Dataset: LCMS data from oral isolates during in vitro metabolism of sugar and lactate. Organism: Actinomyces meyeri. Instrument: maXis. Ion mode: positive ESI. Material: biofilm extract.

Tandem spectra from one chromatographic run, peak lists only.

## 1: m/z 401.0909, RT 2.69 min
m_z=171.0633; i=61
m_z=172.9931; i=35
m_z=191.0039; i=33
m_z=219.0423; i=29
m_z=237.0541; i=32
m_z=267.0478; i=55
m_z=285.0612; i=40
m_z=303.0684; i=45
m_z=376.0874; i=28
m_z=401.0852; i=100

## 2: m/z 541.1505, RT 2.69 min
m_z=237.0551; i=21
m_z=255.0647; i=25
m_z=267.0468; i=42
m_z=273.0742; i=19
m_z=285.0573; i=65
m_z=303.0673; i=86
m_z=313.0509; i=48
m_z=331.0642; i=66
m_z=495.1378; i=100
m_z=496.1448; i=30

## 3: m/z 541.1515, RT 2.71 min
m_z=237.0537; i=32
m_z=267.0464; i=25
m_z=285.0577; i=92
m_z=303.0681; i=100
m_z=313.0549; i=31
m_z=331.0617; i=71
m_z=333.0545; i=20
m_z=495.1370; i=89
m_z=496.1382; i=35
m_z=497.1403; i=25

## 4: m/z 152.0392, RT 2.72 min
m_z=95.0698; i=6
m_z=106.0666; i=7
m_z=110.9799; i=9
m_z=111.9380; i=6
m_z=132.0046; i=9
m_z=134.0956; i=27
m_z=135.1030; i=54
m_z=136.1081; i=16
m_z=137.0393; i=8
m_z=150.1277; i=100

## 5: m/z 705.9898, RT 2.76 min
m_z=265.1046; i=13
m_z=489.9192; i=14
m_z=540.0021; i=14
m_z=555.9999; i=15
m_z=590.0393; i=15
m_z=602.0206; i=20
m_z=623.0267; i=13
m_z=644.0083; i=100
m_z=644.9891; i=17
m_z=705.9792; i=30

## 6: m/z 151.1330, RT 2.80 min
m_z=88.0218; i=8
m_z=93.0449; i=8
m_z=106.0645; i=7
m_z=110.9798; i=9
m_z=122.0090; i=8
m_z=128.9843; i=9
m_z=132.0024; i=7
m_z=134.0951; i=25
m_z=135.1025; i=100
m_z=136.1080; i=18

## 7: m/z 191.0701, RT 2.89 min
m_z=119.0288; i=9
m_z=145.0490; i=14
m_z=149.1197; i=10
m_z=159.0471; i=17
m_z=168.0472; i=18
m_z=169.0768; i=10
m_z=169.9766; i=9
m_z=172.9605; i=9
m_z=177.0536; i=23
m_z=191.0674; i=100

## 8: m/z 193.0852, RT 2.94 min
m_z=154.0579; i=14
m_z=164.9818; i=18
m_z=166.9890; i=14
m_z=168.0535; i=26
m_z=172.0613; i=15
m_z=176.0258; i=16
m_z=177.0491; i=15
m_z=183.0574; i=15
m_z=191.0671; i=38
m_z=193.0825; i=100

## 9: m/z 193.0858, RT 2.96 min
m_z=115.0033; i=4
m_z=122.9892; i=5
m_z=145.0466; i=4
m_z=150.0383; i=4
m_z=160.0534; i=4
m_z=161.0658; i=4
m_z=177.0527; i=4
m_z=181.0569; i=4
m_z=191.0692; i=13
m_z=193.0835; i=100

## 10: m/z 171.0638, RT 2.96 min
m_z=111.0797; i=100
m_z=125.0965; i=41
m_z=127.0995; i=34
m_z=129.0433; i=38
m_z=147.0528; i=38
m_z=150.0569; i=49
m_z=152.0007; i=34
m_z=153.0925; i=67
m_z=161.0010; i=35
m_z=161.0672; i=45

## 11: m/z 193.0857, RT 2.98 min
m_z=109.9903; i=13
m_z=120.0364; i=8
m_z=129.0454; i=7
m_z=132.9035; i=7
m_z=133.0620; i=9
m_z=155.0550; i=7
m_z=159.0693; i=7
m_z=172.0221; i=7
m_z=191.0650; i=11
m_z=193.0831; i=100

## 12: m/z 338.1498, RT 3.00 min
m_z=164.0927; i=100
m_z=165.0955; i=15
m_z=171.0668; i=19
m_z=172.1135; i=13
m_z=190.1032; i=12
m_z=191.0730; i=13
m_z=221.0615; i=19
m_z=235.9510; i=11
m_z=281.1198; i=12
m_z=336.1459; i=22

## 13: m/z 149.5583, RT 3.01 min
m_z=104.0492; i=5
m_z=120.0791; i=6
m_z=121.0853; i=5
m_z=122.0200; i=6
m_z=132.0022; i=8
m_z=134.0972; i=18
m_z=135.1034; i=100
m_z=136.1041; i=10
m_z=146.0551; i=7
m_z=148.0436; i=5

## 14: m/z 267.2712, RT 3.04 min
m_z=107.0491; i=48
m_z=121.0636; i=18
m_z=132.9950; i=9
m_z=149.0589; i=18
m_z=186.0430; i=100
m_z=195.0482; i=25
m_z=205.0168; i=55
m_z=223.0271; i=71
m_z=224.0316; i=11
m_z=241.0381; i=43

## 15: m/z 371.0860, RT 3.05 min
m_z=177.9913; i=8
m_z=179.0003; i=7
m_z=191.0016; i=8
m_z=205.0168; i=100
m_z=206.0216; i=13
m_z=223.0271; i=94
m_z=224.0287; i=9
m_z=241.0364; i=64
m_z=242.0430; i=7
m_z=259.0512; i=8

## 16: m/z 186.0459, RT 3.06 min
m_z=107.0487; i=100
m_z=108.0517; i=15
m_z=111.0741; i=13
m_z=118.9827; i=15
m_z=121.0640; i=31
m_z=126.0368; i=23
m_z=143.0711; i=15
m_z=147.9781; i=15
m_z=149.0580; i=35
m_z=163.9801; i=19

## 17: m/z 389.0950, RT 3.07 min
m_z=107.0492; i=55
m_z=180.9781; i=67
m_z=182.9730; i=38
m_z=223.0961; i=33
m_z=223.9945; i=54
m_z=239.0005; i=46
m_z=240.9989; i=79
m_z=250.9925; i=30
m_z=328.0320; i=28
m_z=387.0508; i=100

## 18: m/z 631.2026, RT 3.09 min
m_z=205.0165; i=17
m_z=223.0279; i=21
m_z=241.0361; i=10
m_z=299.0694; i=21
m_z=317.0793; i=41
m_z=318.0838; i=9
m_z=335.0899; i=26
m_z=465.1315; i=100
m_z=466.1346; i=31
m_z=467.1428; i=14

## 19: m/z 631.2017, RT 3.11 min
m_z=205.0180; i=27
m_z=223.0266; i=20
m_z=297.0653; i=27
m_z=299.0695; i=35
m_z=317.0790; i=35
m_z=318.0804; i=14
m_z=335.0916; i=19
m_z=465.1309; i=100
m_z=466.1342; i=33
m_z=467.1499; i=13

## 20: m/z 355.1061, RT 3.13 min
m_z=107.0477; i=5
m_z=121.0641; i=5
m_z=126.0358; i=9
m_z=186.0576; i=11
m_z=189.0525; i=100
m_z=190.0532; i=11
m_z=205.0174; i=7
m_z=241.0370; i=12
m_z=313.1141; i=5
m_z=355.1023; i=10

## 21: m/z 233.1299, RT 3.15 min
m_z=107.0500; i=100
m_z=120.0850; i=65
m_z=159.0479; i=56
m_z=174.0747; i=56
m_z=186.0503; i=81
m_z=187.0261; i=64
m_z=191.0236; i=89
m_z=211.1420; i=87
m_z=231.0943; i=56
m_z=231.1155; i=68

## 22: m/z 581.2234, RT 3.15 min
m_z=205.0171; i=68
m_z=223.0278; i=93
m_z=224.0304; i=12
m_z=241.0378; i=57
m_z=371.0791; i=100
m_z=389.0885; i=14
m_z=415.1516; i=59
m_z=416.1543; i=13
m_z=433.1614; i=54
m_z=434.1638; i=26

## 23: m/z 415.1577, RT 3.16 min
m_z=205.0163; i=100
m_z=211.1485; i=23
m_z=223.0251; i=79
m_z=233.1258; i=18
m_z=241.0362; i=45
m_z=242.0446; i=21
m_z=371.0769; i=55
m_z=389.0899; i=24
m_z=413.2701; i=26
m_z=415.1533; i=48

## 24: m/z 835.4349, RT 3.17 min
m_z=205.0170; i=43
m_z=223.0276; i=78
m_z=241.0382; i=31
m_z=415.1523; i=96
m_z=433.1657; i=92
m_z=434.1700; i=21
m_z=451.1725; i=17
m_z=625.2863; i=100
m_z=626.2899; i=28
m_z=643.3013; i=17

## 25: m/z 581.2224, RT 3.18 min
m_z=205.0154; i=83
m_z=223.0273; i=95
m_z=224.0286; i=21
m_z=241.0396; i=68
m_z=242.0370; i=17
m_z=371.0775; i=100
m_z=415.1542; i=30
m_z=416.1559; i=17
m_z=433.1653; i=51
m_z=434.1627; i=15

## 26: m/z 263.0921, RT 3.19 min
m_z=120.0582; i=8
m_z=120.0844; i=7
m_z=139.0038; i=8
m_z=170.0702; i=8
m_z=190.0813; i=11
m_z=202.0881; i=10
m_z=216.1156; i=8
m_z=245.0972; i=7
m_z=261.1278; i=9
m_z=263.0892; i=100

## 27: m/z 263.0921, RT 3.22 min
m_z=113.0736; i=51
m_z=130.0647; i=50
m_z=161.0545; i=51
m_z=165.9966; i=54
m_z=172.1135; i=52
m_z=184.0430; i=54
m_z=203.0852; i=74
m_z=220.0271; i=50
m_z=221.1119; i=62
m_z=261.1317; i=100

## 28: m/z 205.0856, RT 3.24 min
m_z=123.0444; i=12
m_z=136.0621; i=15
m_z=148.0630; i=19
m_z=157.0638; i=11
m_z=160.9283; i=14
m_z=161.0384; i=16
m_z=171.9465; i=11
m_z=186.0419; i=12
m_z=203.0763; i=18
m_z=205.0819; i=100

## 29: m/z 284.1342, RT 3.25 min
m_z=105.0673; i=29
m_z=111.1161; i=15
m_z=134.0946; i=16
m_z=163.0381; i=24
m_z=182.0839; i=27
m_z=200.8989; i=18
m_z=209.1198; i=15
m_z=248.1067; i=16
m_z=249.0987; i=33
m_z=284.1361; i=100

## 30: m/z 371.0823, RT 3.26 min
m_z=177.1100; i=47
m_z=223.0274; i=59
m_z=233.1318; i=41
m_z=283.1054; i=61
m_z=291.1217; i=62
m_z=297.9895; i=46
m_z=327.9998; i=41
m_z=341.0117; i=47
m_z=348.0115; i=41
m_z=349.0052; i=100

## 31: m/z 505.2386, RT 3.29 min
m_z=249.0885; i=21
m_z=285.1126; i=21
m_z=295.0923; i=69
m_z=303.1252; i=32
m_z=313.1053; i=80
m_z=314.1040; i=14
m_z=331.1151; i=100
m_z=332.1234; i=26
m_z=333.1208; i=14
m_z=505.2318; i=55

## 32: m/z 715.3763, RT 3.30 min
m_z=295.0975; i=42
m_z=296.0942; i=22
m_z=313.1058; i=57
m_z=331.1191; i=100
m_z=333.1322; i=18
m_z=505.2267; i=88
m_z=506.2340; i=24
m_z=523.2439; i=40
m_z=524.2499; i=23
m_z=525.2798; i=16

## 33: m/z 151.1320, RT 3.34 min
m_z=99.9868; i=7
m_z=107.0712; i=7
m_z=121.0853; i=6
m_z=122.0200; i=8
m_z=132.0050; i=14
m_z=134.0972; i=37
m_z=135.1041; i=100
m_z=136.1062; i=12
m_z=149.0162; i=7
m_z=151.1301; i=42

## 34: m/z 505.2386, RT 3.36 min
m_z=249.0903; i=22
m_z=267.0996; i=28
m_z=285.1118; i=42
m_z=295.0957; i=43
m_z=303.1220; i=27
m_z=313.1062; i=100
m_z=314.1071; i=14
m_z=331.1174; i=69
m_z=332.1208; i=11
m_z=505.2318; i=49

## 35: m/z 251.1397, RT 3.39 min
m_z=95.0698; i=16
m_z=152.0022; i=16
m_z=161.0950; i=14
m_z=182.0784; i=15
m_z=211.1441; i=100
m_z=212.1495; i=15
m_z=233.1250; i=24
m_z=240.1394; i=15
m_z=248.1240; i=40
m_z=249.1128; i=30

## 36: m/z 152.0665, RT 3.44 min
m_z=105.0564; i=5
m_z=107.0700; i=6
m_z=112.0284; i=6
m_z=120.0785; i=10
m_z=132.0015; i=8
m_z=134.0960; i=24
m_z=135.1036; i=39
m_z=135.1383; i=5
m_z=136.1084; i=13
m_z=150.1278; i=100

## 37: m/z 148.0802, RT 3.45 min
m_z=106.0624; i=13
m_z=107.0053; i=13
m_z=120.0777; i=21
m_z=128.9836; i=13
m_z=130.9992; i=14
m_z=132.0045; i=25
m_z=134.0943; i=71
m_z=135.1039; i=100
m_z=144.0225; i=24
m_z=146.0723; i=16

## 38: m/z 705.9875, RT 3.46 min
m_z=198.0599; i=15
m_z=304.0664; i=16
m_z=402.0043; i=18
m_z=451.0423; i=18
m_z=465.4584; i=15
m_z=541.0150; i=16
m_z=581.9742; i=18
m_z=642.4693; i=17
m_z=644.0066; i=100
m_z=649.8704; i=18

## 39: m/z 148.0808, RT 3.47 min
m_z=103.0539; i=13
m_z=106.0091; i=9
m_z=107.0491; i=9
m_z=120.0828; i=11
m_z=121.0706; i=9
m_z=122.0991; i=12
m_z=124.0140; i=16
m_z=134.0953; i=35
m_z=135.1039; i=100
m_z=136.1141; i=16

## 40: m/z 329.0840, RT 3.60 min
m_z=136.0046; i=16
m_z=169.0062; i=16
m_z=267.1083; i=17
m_z=268.1061; i=14
m_z=283.0748; i=92
m_z=284.0804; i=16
m_z=301.0842; i=92
m_z=302.0854; i=15
m_z=319.0949; i=100
m_z=320.1006; i=14

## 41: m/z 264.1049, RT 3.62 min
m_z=125.0704; i=4
m_z=137.0468; i=5
m_z=160.0519; i=10
m_z=163.0458; i=6
m_z=169.0582; i=5
m_z=172.1057; i=4
m_z=177.0216; i=5
m_z=245.1267; i=8
m_z=262.0974; i=12
m_z=264.1014; i=100

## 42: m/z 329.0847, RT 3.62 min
m_z=159.0099; i=13
m_z=192.0289; i=13
m_z=231.0720; i=15
m_z=249.0750; i=13
m_z=267.1063; i=17
m_z=283.0733; i=63
m_z=301.0851; i=100
m_z=302.0899; i=31
m_z=319.0955; i=57
m_z=320.0968; i=17

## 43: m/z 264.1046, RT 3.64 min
m_z=117.0343; i=13
m_z=126.0784; i=11
m_z=135.0065; i=10
m_z=143.0678; i=10
m_z=189.1112; i=11
m_z=199.0682; i=22
m_z=225.0922; i=10
m_z=227.0761; i=11
m_z=262.0930; i=12
m_z=264.1014; i=100

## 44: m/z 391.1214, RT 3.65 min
m_z=149.0250; i=65
m_z=171.0616; i=62
m_z=233.8769; i=62
m_z=247.9644; i=61
m_z=277.1035; i=61
m_z=319.0952; i=68
m_z=329.2186; i=61
m_z=339.0115; i=71
m_z=348.1044; i=94
m_z=349.0089; i=100

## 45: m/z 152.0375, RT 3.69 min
m_z=105.0701; i=22
m_z=112.9530; i=8
m_z=120.0802; i=12
m_z=128.9899; i=11
m_z=132.0017; i=7
m_z=134.0966; i=21
m_z=135.1045; i=63
m_z=136.1052; i=13
m_z=140.0334; i=7
m_z=150.1278; i=100

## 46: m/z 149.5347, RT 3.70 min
m_z=89.9404; i=6
m_z=94.0654; i=6
m_z=105.0702; i=11
m_z=115.0546; i=5
m_z=121.0809; i=5
m_z=132.0019; i=5
m_z=134.0961; i=29
m_z=135.1039; i=100
m_z=136.1048; i=16
m_z=143.0308; i=5

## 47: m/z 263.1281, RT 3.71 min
m_z=117.0742; i=69
m_z=146.0695; i=82
m_z=163.0839; i=65
m_z=169.0542; i=86
m_z=184.0010; i=100
m_z=188.1382; i=93
m_z=190.0840; i=65
m_z=220.0258; i=68
m_z=221.0734; i=76
m_z=243.0252; i=70

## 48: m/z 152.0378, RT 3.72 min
m_z=103.0528; i=6
m_z=106.0666; i=8
m_z=118.9530; i=6
m_z=130.0241; i=6
m_z=130.0694; i=6
m_z=132.0020; i=15
m_z=134.0946; i=29
m_z=135.1025; i=58
m_z=136.1079; i=12
m_z=150.1260; i=100

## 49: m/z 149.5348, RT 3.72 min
m_z=105.0702; i=28
m_z=115.0545; i=9
m_z=117.0699; i=9
m_z=120.0801; i=13
m_z=132.0331; i=9
m_z=134.0963; i=23
m_z=135.0759; i=9
m_z=135.1036; i=100
m_z=136.1081; i=14
m_z=142.0637; i=8

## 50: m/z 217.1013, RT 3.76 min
m_z=100.0368; i=19
m_z=118.0660; i=33
m_z=130.0634; i=100
m_z=131.0671; i=19
m_z=157.0739; i=83
m_z=158.0590; i=47
m_z=174.9870; i=20
m_z=175.0864; i=98
m_z=199.0819; i=20
m_z=217.0984; i=21

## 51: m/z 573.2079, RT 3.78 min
m_z=283.0747; i=72
m_z=301.0848; i=80
m_z=302.0897; i=16
m_z=319.0966; i=79
m_z=320.0992; i=11
m_z=329.0803; i=100
m_z=330.0823; i=19
m_z=347.0906; i=71
m_z=452.5474; i=11
m_z=527.1936; i=19

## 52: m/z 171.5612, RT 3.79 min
m_z=120.0436; i=11
m_z=129.0468; i=10
m_z=132.0040; i=10
m_z=138.0550; i=10
m_z=142.0402; i=10
m_z=146.0539; i=10
m_z=151.0448; i=20
m_z=159.0444; i=10
m_z=160.0512; i=100
m_z=169.0568; i=37

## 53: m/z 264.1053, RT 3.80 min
m_z=120.0800; i=4
m_z=138.0547; i=4
m_z=154.0728; i=5
m_z=159.0101; i=3
m_z=160.0508; i=10
m_z=169.0542; i=4
m_z=190.0563; i=4
m_z=199.0625; i=8
m_z=245.1270; i=9
m_z=264.1016; i=100

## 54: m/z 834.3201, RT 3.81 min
m_z=283.0742; i=16
m_z=299.0479; i=21
m_z=301.0861; i=18
m_z=317.0579; i=26
m_z=345.0505; i=36
m_z=346.0683; i=69
m_z=364.0804; i=77
m_z=365.0851; i=22
m_z=590.1884; i=100
m_z=591.1923; i=25

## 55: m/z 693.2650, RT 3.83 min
m_z=249.0814; i=12
m_z=283.0740; i=54
m_z=301.0867; i=68
m_z=302.0830; i=24
m_z=319.0962; i=66
m_z=321.0877; i=15
m_z=358.1456; i=17
m_z=431.1237; i=23
m_z=449.1356; i=100
m_z=467.1435; i=21

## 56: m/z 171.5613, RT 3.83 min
m_z=129.0522; i=13
m_z=130.9674; i=13
m_z=132.0046; i=28
m_z=137.0515; i=12
m_z=138.0544; i=31
m_z=142.0414; i=29
m_z=146.0238; i=12
m_z=151.0463; i=40
m_z=160.0505; i=100
m_z=169.0559; i=71

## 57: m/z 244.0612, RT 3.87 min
m_z=120.0801; i=51
m_z=121.0856; i=6
m_z=130.0636; i=7
m_z=153.0653; i=19
m_z=154.0735; i=28
m_z=172.1131; i=6
m_z=215.0169; i=6
m_z=217.1327; i=10
m_z=232.0190; i=6
m_z=244.0581; i=100

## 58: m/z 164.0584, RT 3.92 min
m_z=103.0546; i=10
m_z=105.0693; i=100
m_z=106.0729; i=17
m_z=116.0481; i=6
m_z=117.0582; i=6
m_z=118.0642; i=8
m_z=119.0637; i=6
m_z=122.0955; i=21
m_z=144.0439; i=25
m_z=164.0582; i=7

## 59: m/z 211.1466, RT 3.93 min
m_z=126.0962; i=14
m_z=127.0568; i=13
m_z=138.1322; i=12
m_z=140.1431; i=68
m_z=154.0744; i=20
m_z=168.1375; i=26
m_z=168.1678; i=12
m_z=185.1633; i=100
m_z=197.1283; i=13
m_z=211.1431; i=77

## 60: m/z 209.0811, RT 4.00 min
m_z=123.0996; i=57
m_z=125.9846; i=63
m_z=132.0789; i=55
m_z=135.1106; i=84
m_z=166.1069; i=100
m_z=175.0607; i=58
m_z=176.0863; i=87
m_z=184.1225; i=56
m_z=185.0941; i=98
m_z=195.0461; i=82
